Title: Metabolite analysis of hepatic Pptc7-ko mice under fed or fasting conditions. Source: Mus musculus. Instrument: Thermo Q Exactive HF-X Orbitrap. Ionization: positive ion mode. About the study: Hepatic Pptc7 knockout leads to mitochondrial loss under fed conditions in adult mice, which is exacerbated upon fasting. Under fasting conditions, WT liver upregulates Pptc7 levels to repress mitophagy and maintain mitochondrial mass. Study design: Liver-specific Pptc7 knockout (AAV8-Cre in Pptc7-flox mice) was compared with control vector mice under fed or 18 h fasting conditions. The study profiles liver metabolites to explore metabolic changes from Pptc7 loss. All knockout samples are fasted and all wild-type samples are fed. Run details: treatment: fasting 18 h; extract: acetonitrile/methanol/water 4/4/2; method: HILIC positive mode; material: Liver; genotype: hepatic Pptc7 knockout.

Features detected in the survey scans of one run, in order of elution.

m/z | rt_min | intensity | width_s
712.4909 | 6.77 | 3.8e5 | 8
780.4919 | 6.77 | 3.7e5 | 4
473.2640 | 6.79 | 3.8e5 | 22
360.3617 | 6.79 | 3.4e5 | 21
601.5178 | 6.79 | 2.3e6 | 7
272.1851 | 6.79 | 3.6e5 | 25
180.0322 | 6.79 | 3.3e5 | 22
303.3082 | 6.79 | 3.0e5 | 47
290.2683 | 6.81 | 2.3e6 | 11
728.5216 | 6.81 | 4.3e5 | 5
200.9963 | 6.81 | 4.0e5 | 34
242.2838 | 6.81 | 2.9e5 | 26
446.3737 | 6.81 | 2.8e5 | 5
332.3304 | 6.81 | 2.9e6 | 23
603.5334 | 6.81 | 1.7e6 | 7
722.5082 | 6.81 | 9.1e5 | 97
736.4888 | 6.81 | 8.2e5 | 15
836.5461 | 6.81 | 8.0e5 | 24
146.0186 | 6.83 | 3.1e6 | 50
106.0459 | 6.83 | 5.9e5 | 387
573.4871 | 6.83 | 4.7e5 | 8
314.2878 | 6.83 | 2.9e5 | 18
212.0948 | 6.84 | 1.2e6 | 175
120.9663 | 6.84 | 9.0e5 | 275
432.2733 | 6.84 | 6.5e5 | 9
166.0973 | 6.86 | 3.0e5 | 18
575.5025 | 6.87 | 3.1e6 | 8
300.3257 | 6.87 | 2.8e5 | 22
124.0869 | 6.88 | 2.7e6 | 12
104.1072 | 6.88 | 1.8e6 | 9
302.1956 | 6.88 | 1.0e6 | 18
202.9689 | 6.88 | 7.0e5 | 32
98.0716 | 6.88 | 5.8e5 | 2
222.0546 | 6.88 | 5.7e5 | 25
754.4775 | 6.88 | 5.5e5 | 8
244.2631 | 6.89 | 2.0e6 | 33
313.2841 | 6.89 | 1.5e6 | 20
462.2662 | 6.89 | 1.4e6 | 11
533.3244 | 6.89 | 1.3e6 | 12
884.5446 | 6.89 | 8.8e5 | 10
454.2919 | 6.89 | 7.6e5 | 21
539.2832 | 6.89 | 5.7e5 | 12
516.2979 | 6.89 | 5.3e5 | 11
316.3203 | 6.89 | 4.9e5 | 102
206.0771 | 6.89 | 2.7e5 | 26
130.1589 | 6.90 | 1.8e6 | 24
690.5059 | 6.90 | 4.6e5 | 6
281.1854 | 6.90 | 4.2e5 | 10
148.0424 | 6.91 | 8.9e5 | 16
272.2942 | 6.91 | 6.0e5 | 23
268.9979 | 6.91 | 4.8e5 | 21
480.3076 | 6.91 | 3.6e5 | 15
170.0921 | 6.91 | 3.1e5 | 17
480.2771 | 6.92 | 2.7e6 | 12
538.2800 | 6.92 | 2.0e6 | 10
165.0506 | 6.92 | 9.4e5 | 29
865.5256 | 6.92 | 7.6e5 | 12
526.2917 | 6.92 | 6.7e5 | 15
560.2618 | 6.92 | 5.7e5 | 8
303.1990 | 6.92 | 3.0e5 | 6
238.1434 | 6.92 | 2.6e5 | 13
79.9902 | 6.93 | 1.5e6 | 7
498.2874 | 6.93 | 1.3e6 | 12
913.5282 | 6.93 | 7.7e5 | 7
371.3260 | 6.93 | 6.5e5 | 5
889.5265 | 6.93 | 5.5e5 | 10
270.3150 | 6.93 | 3.9e5 | 22
218.9429 | 6.93 | 3.6e5 | 26
478.2922 | 6.93 | 3.0e5 | 16
517.3015 | 6.93 | 2.7e5 | 9
307.0432 | 6.94 | 2.1e6 | 8
186.9950 | 6.94 | 1.3e6 | 27
111.0918 | 6.94 | 9.4e5 | 60
239.1055 | 6.94 | 7.2e5 | 13
124.1121 | 6.94 | 7.0e5 | 20
187.0532 | 6.94 | 6.4e5 | 8
265.1541 | 6.94 | 5.7e5 | 12
462.3934 | 6.94 | 5.4e5 | 10
91.0546 | 6.94 | 3.3e5 | 8
216.1227 | 6.94 | 3.2e5 | 23
138.0548 | 6.94 | 3.0e5 | 6
181.0281 | 6.95 | 2.0e6 | 28
262.2371 | 6.95 | 1.7e6 | 9
199.0008 | 6.95 | 9.4e5 | 38
332.0958 | 6.95 | 9.3e5 | 8
482.3232 | 6.95 | 7.1e5 | 17
74.0606 | 6.95 | 5.4e5 | 12
111.5193 | 6.95 | 5.0e5 | 10
102.0341 | 6.95 | 3.7e5 | 13
139.1227 | 6.95 | 3.4e5 | 30
140.0016 | 6.95 | 3.0e5 | 12
102.1280 | 6.96 | 2.2e6 | 6
115.1231 | 6.96 | 1.3e6 | 13
343.2947 | 6.96 | 1.0e6 | 6
138.0426 | 6.96 | 6.3e5 | 8
559.1498 | 6.96 | 2.9e5 | 5
125.1073 | 6.97 | 1.5e6 | 11
256.2993 | 6.97 | 1.4e6 | 18
196.1805 | 6.97 | 9.3e5 | 9
178.0720 | 6.97 | 8.8e5 | 6
